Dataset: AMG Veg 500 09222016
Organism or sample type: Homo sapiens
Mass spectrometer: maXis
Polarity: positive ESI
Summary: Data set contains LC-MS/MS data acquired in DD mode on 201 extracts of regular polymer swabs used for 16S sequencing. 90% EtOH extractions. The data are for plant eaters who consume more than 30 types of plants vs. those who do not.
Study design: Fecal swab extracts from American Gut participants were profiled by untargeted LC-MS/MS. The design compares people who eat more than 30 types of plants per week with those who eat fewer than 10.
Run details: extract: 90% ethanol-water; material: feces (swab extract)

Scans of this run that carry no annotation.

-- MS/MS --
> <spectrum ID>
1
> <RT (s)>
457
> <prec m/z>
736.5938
n | m/z (Th) | Int.
----- | ----- | -----
1 | 81.0725 | 1
2 | 117.0922 | 1
3 | 143.1048 | 3
4 | 144.1106 | 1
5 | 199.1634 | 2
6 | 200.1760 | 1
7 | 227.2004 | 36
8 | 228.2042 | 5
9 | 255.2287 | 2
10 | 283.2657 | 1
11 | 309.2780 | 1
12 | 311.2935 | 2
13 | 312.2978 | 1
14 | 367.3595 | 6
15 | 368.3551 | 2
16 | 411.3827 | 1
17 | 490.4008 | 1
18 | 733.5009 | 2
19 | 734.5079 | 1
20 | 736.5931 | 100

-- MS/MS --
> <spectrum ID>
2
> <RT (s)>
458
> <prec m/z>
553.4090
n | m/z (Th) | Int.
----- | ----- | -----
1 | 93.0694 | 4
2 | 97.1120 | 4
3 | 106.0762 | 4
4 | 119.0860 | 11
5 | 133.0840 | 5
6 | 133.0981 | 8
7 | 137.1385 | 4
8 | 143.0826 | 6
9 | 145.1048 | 7
10 | 147.1146 | 6
11 | 155.0823 | 4
12 | 185.1355 | 9
13 | 194.1119 | 5
14 | 196.1224 | 4
15 | 211.2060 | 8
16 | 212.1447 | 4
17 | 212.1637 | 4
18 | 219.1716 | 5
19 | 227.1974 | 8
20 | 255.2292 | 5
21 | 261.1602 | 4
22 | 283.2672 | 5
23 | 295.2850 | 4
24 | 328.6782 | 4
25 | 431.4375 | 4
26 | 550.6193 | 5
27 | 551.4160 | 8
28 | 553.4080 | 100

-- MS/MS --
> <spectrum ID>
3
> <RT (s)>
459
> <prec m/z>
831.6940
n | m/z (Th) | Int.
----- | ----- | -----
1 | 283.2637 | 100
2 | 284.2676 | 17
3 | 285.2681 | 2
4 | 311.2950 | 91
5 | 312.2979 | 13

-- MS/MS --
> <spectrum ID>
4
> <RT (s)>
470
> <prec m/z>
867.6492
n | m/z (Th) | Int.
----- | ----- | -----
1 | 98.9835 | 11
2 | 171.1389 | 3
3 | 199.1683 | 2
4 | 227.2005 | 100
5 | 228.2040 | 13
6 | 255.2318 | 100
7 | 256.2359 | 16
8 | 267.1727 | 2
9 | 283.2629 | 3
10 | 311.2952 | 3
11 | 359.2802 | 3
12 | 435.3594 | 3

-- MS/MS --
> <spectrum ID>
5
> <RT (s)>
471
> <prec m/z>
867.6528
n | m/z (Th) | Int.
----- | ----- | -----
1 | 98.9832 | 29
2 | 116.9952 | 3
3 | 199.1693 | 8
4 | 227.2001 | 96
5 | 228.2035 | 9
6 | 255.2322 | 100
7 | 256.2354 | 17
8 | 267.1724 | 6
9 | 283.2637 | 11
10 | 284.2675 | 2
11 | 299.2577 | 3
12 | 311.2975 | 3
13 | 387.3110 | 3
14 | 435.3598 | 7
15 | 807.6178 | 2
16 | 865.7087 | 2

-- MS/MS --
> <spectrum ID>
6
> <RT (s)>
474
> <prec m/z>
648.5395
n | m/z (Th) | Int.
----- | ----- | -----
1 | 89.0580 | 3
2 | 97.1051 | 5
3 | 125.1319 | 2
4 | 133.0840 | 3
5 | 163.0912 | 3
6 | 179.1440 | 3
7 | 194.0861 | 3
8 | 199.1679 | 7
9 | 200.1810 | 4
10 | 205.1278 | 3
11 | 227.2001 | 41
12 | 228.2058 | 13
13 | 233.2205 | 2
14 | 252.2697 | 3
15 | 255.1623 | 3
16 | 257.1973 | 3
17 | 295.2782 | 3
18 | 311.2998 | 9
19 | 493.3597 | 3
20 | 497.4096 | 3
21 | 621.5071 | 3
22 | 631.5648 | 2
23 | 633.6298 | 3
24 | 645.4178 | 4
25 | 645.5751 | 4
26 | 645.9386 | 3
27 | 646.3960 | 3
28 | 648.5406 | 100

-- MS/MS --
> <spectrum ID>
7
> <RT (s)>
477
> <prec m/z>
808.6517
n | m/z (Th) | Int.
----- | ----- | -----
1 | 89.0605 | 1
2 | 109.1010 | 1
3 | 121.1034 | 1
4 | 171.1380 | 15
5 | 172.1415 | 2
6 | 193.9312 | 1
7 | 199.1656 | 1
8 | 208.0958 | 1
9 | 227.2005 | 17
10 | 228.2037 | 3
11 | 242.1597 | 1
12 | 255.2317 | 24
13 | 256.2370 | 4
14 | 283.2660 | 2
15 | 303.2121 | 1
16 | 309.2839 | 1
17 | 311.2570 | 1
18 | 311.2951 | 15
19 | 312.2973 | 3
20 | 352.1763 | 1
21 | 359.2849 | 1
22 | 366.2224 | 1
23 | 468.2941 | 1
24 | 601.3833 | 1
25 | 752.5791 | 1
26 | 763.5974 | 1
27 | 804.5404 | 1
28 | 808.6496 | 100

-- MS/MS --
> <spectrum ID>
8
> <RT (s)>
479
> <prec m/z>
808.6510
n | m/z (Th) | Int.
----- | ----- | -----
1 | 84.0822 | 1
2 | 98.9836 | 1
3 | 117.0892 | 1
4 | 125.1361 | 1
5 | 135.1084 | 1
6 | 171.1338 | 1
7 | 172.1424 | 1
8 | 199.1672 | 2
9 | 200.1729 | 1
10 | 227.1996 | 15
11 | 228.2055 | 2
12 | 243.1391 | 1
13 | 255.2314 | 17
14 | 256.2327 | 3
15 | 283.2643 | 3
16 | 309.2744 | 1
17 | 310.2848 | 1
18 | 311.2895 | 1
19 | 334.1637 | 1
20 | 352.1717 | 2
21 | 353.1833 | 1
22 | 359.2866 | 1
23 | 429.3526 | 1
24 | 805.5269 | 1
25 | 805.5821 | 1
26 | 806.6417 | 1
27 | 808.6515 | 100

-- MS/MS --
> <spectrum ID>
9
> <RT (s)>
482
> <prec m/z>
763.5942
n | m/z (Th) | Int.
----- | ----- | -----
1 | 171.1382 | 100
2 | 172.1401 | 6
3 | 199.1690 | 16
4 | 227.1997 | 30
5 | 228.2051 | 4
6 | 255.2311 | 34
7 | 256.2350 | 4
8 | 283.2635 | 17
9 | 311.2947 | 95
10 | 312.2974 | 20
11 | 313.2959 | 3
12 | 761.5480 | 2

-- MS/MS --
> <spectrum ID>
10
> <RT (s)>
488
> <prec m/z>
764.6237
n | m/z (Th) | Int.
----- | ----- | -----
1 | 83.0845 | 1
2 | 101.0594 | 2
3 | 108.0874 | 1
4 | 110.0904 | 1
5 | 117.0899 | 1
6 | 118.0991 | 1
7 | 119.9776 | 1
8 | 173.1553 | 1
9 | 185.1212 | 1
10 | 199.1699 | 13
11 | 200.1785 | 1
12 | 227.2002 | 18
13 | 228.2018 | 2
14 | 233.1711 | 1
15 | 255.1407 | 1
16 | 255.2306 | 16
17 | 256.2382 | 2
18 | 270.0813 | 1
19 | 283.2632 | 4
20 | 289.2633 | 1
21 | 309.2817 | 7
22 | 310.2925 | 2
23 | 311.2902 | 2
24 | 535.8141 | 1
25 | 761.5082 | 2
26 | 762.5253 | 1
27 | 762.6025 | 3
28 | 764.6245 | 100

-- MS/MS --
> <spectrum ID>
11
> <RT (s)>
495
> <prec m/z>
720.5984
n | m/z (Th) | Int.
----- | ----- | -----
1 | 79.0570 | 1
2 | 83.0842 | 1
3 | 110.1008 | 1
4 | 166.0959 | 1
5 | 171.1178 | 1
6 | 179.1239 | 1
7 | 181.8513 | 1
8 | 195.0736 | 1
9 | 196.0942 | 1
10 | 199.1669 | 1
11 | 227.2008 | 19
12 | 228.2022 | 3
13 | 233.1359 | 1
14 | 255.1206 | 1
15 | 255.2322 | 25
16 | 256.2343 | 2
17 | 258.2574 | 1
18 | 283.2665 | 2
19 | 309.2756 | 2
20 | 311.2996 | 1
21 | 317.1956 | 1
22 | 327.0782 | 1
23 | 345.1911 | 1
24 | 663.4554 | 1
25 | 712.6619 | 1
26 | 717.5267 | 3
27 | 718.5337 | 2
28 | 720.5992 | 100

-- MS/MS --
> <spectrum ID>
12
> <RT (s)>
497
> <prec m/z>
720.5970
n | m/z (Th) | Int.
----- | ----- | -----
1 | 87.0423 | 2
2 | 99.1153 | 2
3 | 108.0842 | 4
4 | 133.1007 | 2
5 | 165.0895 | 2
6 | 175.1354 | 2
7 | 199.1747 | 5
8 | 227.2016 | 16
9 | 255.2318 | 16
10 | 275.2037 | 2
11 | 283.2609 | 4
12 | 288.1173 | 3
13 | 295.2318 | 2
14 | 299.2514 | 3
15 | 307.2559 | 5
16 | 309.2785 | 5
17 | 310.2854 | 2
18 | 311.2944 | 5
19 | 312.3015 | 3
20 | 395.3864 | 5
21 | 396.3921 | 2
22 | 495.2650 | 4
23 | 547.4444 | 2
24 | 607.3902 | 3
25 | 663.4528 | 3
26 | 717.5209 | 3
27 | 718.5723 | 5
28 | 720.5974 | 100

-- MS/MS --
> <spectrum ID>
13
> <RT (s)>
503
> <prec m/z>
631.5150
n | m/z (Th) | Int.
----- | ----- | -----
1 | 199.1674 | 2
2 | 227.2007 | 100
3 | 228.2044 | 14
4 | 255.2318 | 96
5 | 256.2353 | 18
6 | 283.2643 | 2

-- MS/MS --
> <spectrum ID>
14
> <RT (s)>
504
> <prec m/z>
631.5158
n | m/z (Th) | Int.
----- | ----- | -----
1 | 199.1686 | 3
2 | 227.2007 | 100
3 | 228.2035 | 15
4 | 255.2322 | 100
5 | 256.2353 | 17
6 | 283.2643 | 3

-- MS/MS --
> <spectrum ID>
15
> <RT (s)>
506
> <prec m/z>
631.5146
n | m/z (Th) | Int.
----- | ----- | -----
1 | 199.1685 | 8
2 | 227.2010 | 98
3 | 228.2041 | 14
4 | 255.2319 | 100
5 | 256.2349 | 16
6 | 283.2640 | 10

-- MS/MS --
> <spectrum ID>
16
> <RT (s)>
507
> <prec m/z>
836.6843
n | m/z (Th) | Int.
----- | ----- | -----
1 | 89.0584 | 1
2 | 117.0886 | 1
3 | 133.0937 | 1
4 | 171.1373 | 1
5 | 211.2107 | 1
6 | 227.2009 | 23
7 | 228.2030 | 1
8 | 229.2063 | 1
9 | 245.9410 | 1
10 | 255.2321 | 13
11 | 256.2346 | 2
12 | 283.2640 | 17
13 | 284.2679 | 3
14 | 309.2782 | 6
15 | 310.2820 | 2
16 | 311.2937 | 2
17 | 339.3236 | 1
18 | 702.5042 | 1
19 | 791.6213 | 1
20 | 832.5767 | 1
21 | 832.7382 | 2
22 | 833.6046 | 2
23 | 833.7350 | 3
24 | 834.5967 | 2
25 | 834.6664 | 3
26 | 836.6838 | 100

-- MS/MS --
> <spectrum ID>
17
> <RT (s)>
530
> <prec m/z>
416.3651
n | m/z (Th) | Int.
----- | ----- | -----
1 | 119.0841 | 3
2 | 121.0661 | 3
3 | 122.0750 | 4
4 | 123.0800 | 14
5 | 124.0891 | 3
6 | 125.1337 | 2
7 | 127.9162 | 2
8 | 129.0705 | 3
9 | 131.0845 | 4
10 | 135.0796 | 5
11 | 137.0600 | 6
12 | 138.0672 | 7
13 | 149.0964 | 3
14 | 150.0672 | 9
15 | 151.0747 | 95
16 | 152.0796 | 15
17 | 153.0811 | 3
18 | 164.0821 | 6
19 | 165.0933 | 3
20 | 177.0924 | 12
21 | 191.1054 | 16
22 | 192.1086 | 4
23 | 193.1222 | 3
24 | 205.0910 | 3
25 | 205.1237 | 20
26 | 219.1365 | 3
27 | 233.1541 | 4
28 | 416.3636 | 100

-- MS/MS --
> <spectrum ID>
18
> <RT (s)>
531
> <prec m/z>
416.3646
n | m/z (Th) | Int.
----- | ----- | -----
1 | 95.0839 | 3
2 | 122.0718 | 5
3 | 123.0788 | 6
4 | 135.0801 | 5
5 | 137.0603 | 3
6 | 149.0928 | 3
7 | 150.0673 | 15
8 | 151.0748 | 100
9 | 152.0790 | 11
10 | 164.0844 | 3
11 | 165.0876 | 5
12 | 176.0798 | 3
13 | 177.0923 | 15
14 | 191.1077 | 20
15 | 192.1134 | 3
16 | 205.1209 | 7
17 | 219.1386 | 2
18 | 416.3654 | 90

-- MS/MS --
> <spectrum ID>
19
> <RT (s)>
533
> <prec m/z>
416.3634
n | m/z (Th) | Int.
----- | ----- | -----
1 | 76.0397 | 5
2 | 83.0846 | 2
3 | 109.1005 | 3
4 | 119.0917 | 2
5 | 121.0664 | 3
6 | 123.0803 | 4
7 | 135.0812 | 4
8 | 135.1153 | 2
9 | 150.0663 | 5
10 | 151.0750 | 89
11 | 152.0774 | 11
12 | 159.0811 | 3
13 | 163.0749 | 3
14 | 164.0835 | 2
15 | 175.1087 | 2
16 | 176.1048 | 3
17 | 177.0885 | 17
18 | 190.0986 | 3
19 | 191.1063 | 21
20 | 205.1202 | 13
21 | 219.1439 | 3
22 | 235.1572 | 3
23 | 323.2730 | 2
24 | 339.2705 | 3
25 | 341.2854 | 3
26 | 387.3340 | 3
27 | 414.3807 | 4
28 | 416.3637 | 100

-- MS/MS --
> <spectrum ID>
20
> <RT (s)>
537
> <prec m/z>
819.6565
n | m/z (Th) | Int.
----- | ----- | -----
1 | 227.2005 | 72
2 | 228.2032 | 11
3 | 255.2320 | 100
4 | 256.2358 | 16
5 | 283.2632 | 96
6 | 284.2674 | 18
7 | 311.2948 | 68
8 | 312.2981 | 15

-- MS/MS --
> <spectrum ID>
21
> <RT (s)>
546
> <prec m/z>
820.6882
n | m/z (Th) | Int.
----- | ----- | -----
1 | 81.0721 | 1
2 | 87.0424 | 1
3 | 89.0564 | 1
4 | 95.0834 | 1
5 | 139.1099 | 1
6 | 227.2016 | 10
7 | 228.2037 | 2
8 | 253.2172 | 1
9 | 255.2325 | 47
10 | 256.2360 | 9
11 | 283.2622 | 9
12 | 309.2786 | 46
13 | 310.2837 | 13
14 | 311.2938 | 13
15 | 312.2944 | 3
16 | 337.3107 | 1
17 | 387.3069 | 1
18 | 595.4249 | 3
19 | 817.6285 | 2
20 | 818.6774 | 22
21 | 820.6900 | 100

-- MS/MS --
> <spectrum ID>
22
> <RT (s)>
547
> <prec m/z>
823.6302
n | m/z (Th) | Int.
----- | ----- | -----
1 | 227.2015 | 3
2 | 228.2037 | 1
3 | 255.2325 | 5
4 | 256.2365 | 3
5 | 283.2645 | 1
6 | 284.2693 | 1
7 | 309.2780 | 3
8 | 310.2841 | 2
9 | 311.2979 | 2
10 | 541.3740 | 1
11 | 819.6879 | 2
12 | 820.6900 | 26
13 | 821.6940 | 14
14 | 823.6300 | 100

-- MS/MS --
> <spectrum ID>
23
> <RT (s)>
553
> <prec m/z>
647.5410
n | m/z (Th) | Int.
----- | ----- | -----
1 | 98.9951 | 3
2 | 135.1380 | 2
3 | 141.0261 | 2
4 | 147.1344 | 21
5 | 148.1167 | 2
6 | 148.1415 | 2
7 | 152.0791 | 2
8 | 159.0432 | 2
9 | 161.1568 | 4
10 | 189.1899 | 4
11 | 199.1889 | 2
12 | 235.0818 | 14
13 | 291.1510 | 17
14 | 292.1624 | 3
15 | 329.2092 | 4
16 | 347.1686 | 1
17 | 347.2211 | 20
18 | 348.2254 | 8
19 | 385.2721 | 2
20 | 386.2835 | 2
21 | 424.2702 | 2
22 | 441.3505 | 11
23 | 442.3535 | 4
24 | 535.4083 | 4
25 | 536.4175 | 2
26 | 644.5845 | 2
27 | 645.5706 | 3
28 | 647.5399 | 100

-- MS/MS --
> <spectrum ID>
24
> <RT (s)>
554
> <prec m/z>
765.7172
n | m/z (Th) | Int.
----- | ----- | -----
1 | 87.0568 | 1
2 | 109.0425 | 1
3 | 227.2416 | 1
4 | 255.2676 | 1
5 | 277.1998 | 1
6 | 284.2951 | 1
7 | 309.3243 | 1
8 | 311.3363 | 2
9 | 312.3415 | 1
10 | 313.1637 | 1
11 | 325.1736 | 1
12 | 350.3153 | 1
13 | 385.2944 | 1
14 | 481.4110 | 1
15 | 502.4885 | 1
16 | 504.4108 | 1
17 | 505.4651 | 1
18 | 506.4916 | 1
19 | 510.4516 | 1
20 | 738.2501 | 1
21 | 762.5800 | 1
22 | 762.6160 | 1
23 | 762.6873 | 3
24 | 763.6423 | 2
25 | 763.6821 | 2
26 | 763.7340 | 1
27 | 763.8121 | 1
28 | 765.7172 | 100

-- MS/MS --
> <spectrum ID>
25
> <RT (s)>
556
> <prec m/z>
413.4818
n | m/z (Th) | Int.
----- | ----- | -----
1 | 81.0898 | 2
2 | 82.0925 | 2
3 | 83.0684 | 3
4 | 91.0765 | 2
5 | 93.0931 | 2
6 | 95.1089 | 3
7 | 97.0888 | 36
8 | 109.0918 | 44
9 | 109.1279 | 5
10 | 121.1194 | 3
11 | 123.1105 | 7
12 | 123.1475 | 4
13 | 135.1492 | 5
14 | 137.1335 | 4
15 | 144.1312 | 2
16 | 147.1582 | 3
17 | 149.1706 | 3
18 | 160.1293 | 2
19 | 163.1878 | 3
20 | 171.1560 | 2
21 | 174.1785 | 4
22 | 175.1557 | 2
23 | 177.1717 | 3
24 | 187.1986 | 3
25 | 202.1292 | 2
26 | 213.2170 | 4
27 | 297.3358 | 4
28 | 413.4812 | 100

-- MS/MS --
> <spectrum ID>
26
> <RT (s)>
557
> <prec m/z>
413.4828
n | m/z (Th) | Int.
----- | ----- | -----
1 | 81.0902 | 5
2 | 83.0687 | 6
3 | 83.1048 | 4
4 | 95.1114 | 3
5 | 97.0883 | 30
6 | 97.1244 | 3
7 | 105.0984 | 2
8 | 107.1088 | 2
9 | 109.0914 | 25
10 | 110.0956 | 4
11 | 111.1432 | 2
12 | 123.1087 | 9
13 | 123.1483 | 2
14 | 135.1535 | 2
15 | 149.1709 | 3
16 | 159.1570 | 2
17 | 161.1752 | 3
18 | 173.1744 | 3
19 | 177.2104 | 2
20 | 187.1959 | 7
21 | 199.2059 | 2
22 | 215.2338 | 3
23 | 219.2637 | 2
24 | 227.2374 | 2
25 | 255.2774 | 4
26 | 395.4641 | 5
27 | 396.4765 | 3
28 | 413.4834 | 100

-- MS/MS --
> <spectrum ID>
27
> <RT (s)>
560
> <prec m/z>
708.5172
n | m/z (Th) | Int.
----- | ----- | -----
1 | 147.1159 | 2
2 | 251.0437 | 6
3 | 307.1046 | 3
4 | 309.3009 | 2
5 | 327.0778 | 20
6 | 328.0523 | 4
7 | 383.1375 | 11
8 | 384.1379 | 5
9 | 385.7865 | 2
10 | 439.2026 | 25
11 | 440.2001 | 7
12 | 495.2665 | 78
13 | 496.2736 | 18
14 | 497.2816 | 3
15 | 551.3281 | 31
16 | 552.3256 | 8
17 | 554.3347 | 2
18 | 607.3910 | 21
19 | 608.3864 | 7
20 | 663.4557 | 100
21 | 664.4562 | 46
22 | 665.4702 | 7
23 | 708.5154 | 14

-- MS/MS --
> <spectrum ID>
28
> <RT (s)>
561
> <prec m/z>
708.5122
n | m/z (Th) | Int.
----- | ----- | -----
1 | 223.0106 | 5
2 | 251.0469 | 16
3 | 255.2297 | 10
4 | 285.1902 | 5
5 | 307.1127 | 7
6 | 308.1130 | 4
7 | 311.2869 | 4
8 | 327.0793 | 43
9 | 328.0833 | 16
10 | 383.1419 | 15
11 | 384.1403 | 8
12 | 439.2014 | 40
13 | 440.1385 | 5
14 | 440.2168 | 9
15 | 495.2660 | 92
16 | 496.2687 | 34
17 | 498.2747 | 4
18 | 551.3306 | 29
19 | 552.3330 | 10
20 | 607.3908 | 28
21 | 608.3981 | 13
22 | 609.3953 | 5
23 | 663.4564 | 100
24 | 664.4525 | 33
25 | 665.4819 | 9
26 | 665.9488 | 4
27 | 705.4935 | 5
28 | 708.5136 | 26

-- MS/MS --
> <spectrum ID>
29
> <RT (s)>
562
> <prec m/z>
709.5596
n | m/z (Th) | Int.
----- | ----- | -----
1 | 227.1812 | 1
2 | 251.0465 | 1
3 | 255.2240 | 1
4 | 255.2464 | 1
5 | 283.2686 | 1
6 | 311.3058 | 1
7 | 312.2980 | 1
8 | 327.0810 | 4
9 | 383.1389 | 2
10 | 439.2020 | 5
11 | 440.2142 | 1
12 | 453.3076 | 1
13 | 495.2654 | 8
14 | 496.2702 | 2
15 | 509.3824 | 1
16 | 518.3864 | 1
17 | 551.3270 | 3
18 | 552.3379 | 1
19 | 607.3942 | 4
20 | 608.3835 | 1
21 | 608.4103 | 1
22 | 651.0027 | 1
23 | 663.4545 | 13
24 | 664.4633 | 3
25 | 665.4623 | 3
26 | 692.6841 | 1
27 | 707.4505 | 2
28 | 709.5599 | 100

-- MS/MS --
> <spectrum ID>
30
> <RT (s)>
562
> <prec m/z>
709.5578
n | m/z (Th) | Int.
----- | ----- | -----
1 | 227.1977 | 1
2 | 255.2273 | 1
3 | 283.2570 | 1
4 | 284.2682 | 1
5 | 327.0776 | 1
6 | 439.1965 | 1
7 | 495.2607 | 1
8 | 496.2695 | 1
9 | 551.3312 | 1
10 | 607.3865 | 1
11 | 663.4473 | 1
12 | 664.4487 | 1
13 | 707.4633 | 1
14 | 709.5589 | 100
